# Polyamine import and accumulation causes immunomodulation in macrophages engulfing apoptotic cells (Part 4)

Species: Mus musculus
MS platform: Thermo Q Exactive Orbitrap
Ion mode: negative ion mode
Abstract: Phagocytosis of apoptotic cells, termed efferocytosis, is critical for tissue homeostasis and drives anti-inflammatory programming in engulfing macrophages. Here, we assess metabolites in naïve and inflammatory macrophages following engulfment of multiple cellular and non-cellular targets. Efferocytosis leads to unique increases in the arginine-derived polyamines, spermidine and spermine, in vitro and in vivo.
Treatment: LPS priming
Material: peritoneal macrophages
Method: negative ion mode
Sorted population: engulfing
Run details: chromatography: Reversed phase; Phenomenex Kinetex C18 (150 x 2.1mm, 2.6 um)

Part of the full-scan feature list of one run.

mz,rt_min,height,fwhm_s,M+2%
211.133,2.08,2.7e4,2,-
169.122,2.08,1.3e4,6,-
194.081,2.09,1.6e4,2,-
417.340,2.09,8.6e3,12,-
869.531,2.11,2.6e4,4,-
232.083,2.13,5.6e3,5,-
190.061,2.14,6.8e3,4,-
103.002,2.14,4.5e3,4,-
171.138,2.15,1.4e5,2,-
230.068,2.15,5.6e3,5,-
108.046,2.16,7.0e3,7,-
819.518,2.17,1.0e4,7,-
271.227,2.18,1.4e4,3,-
194.097,2.18,8.2e3,10,-
202.109,2.18,5.8e3,3,-
89.994,2.18,1.3e4,17,-
161.099,2.18,9.0e3,5,-
269.212,2.19,1.4e4,2,-
845.533,2.19,6.9e3,4,-
112.026,2.19,6.7e3,5,-
162.049,2.19,6.7e3,6,-
470.260,2.19,5.9e3,4,-
319.227,2.20,1.7e4,2,-
147.055,2.20,7.0e3,2,-
343.170,2.21,1.2e4,18,-
99.007,2.21,7.4e3,8,-
81.003,2.21,1.1e4,14,-
233.154,2.22,2.9e4,2,-
248.973,2.23,1.0e4,5,-
160.038,2.23,9.0e3,7,-
114.029,2.23,8.4e3,7,-
217.072,2.23,8.1e3,11,-
185.154,2.24,2.7e4,2,-
150.017,2.24,1.0e4,8,-
135.969,2.24,8.5e3,3,-
125.017,2.24,1.5e4,22,-
177.985,2.24,1.2e4,8,-
167.991,2.25,1.0e4,6,-
145.027,2.25,9.4e3,6,-
174.085,2.25,8.6e3,3,-
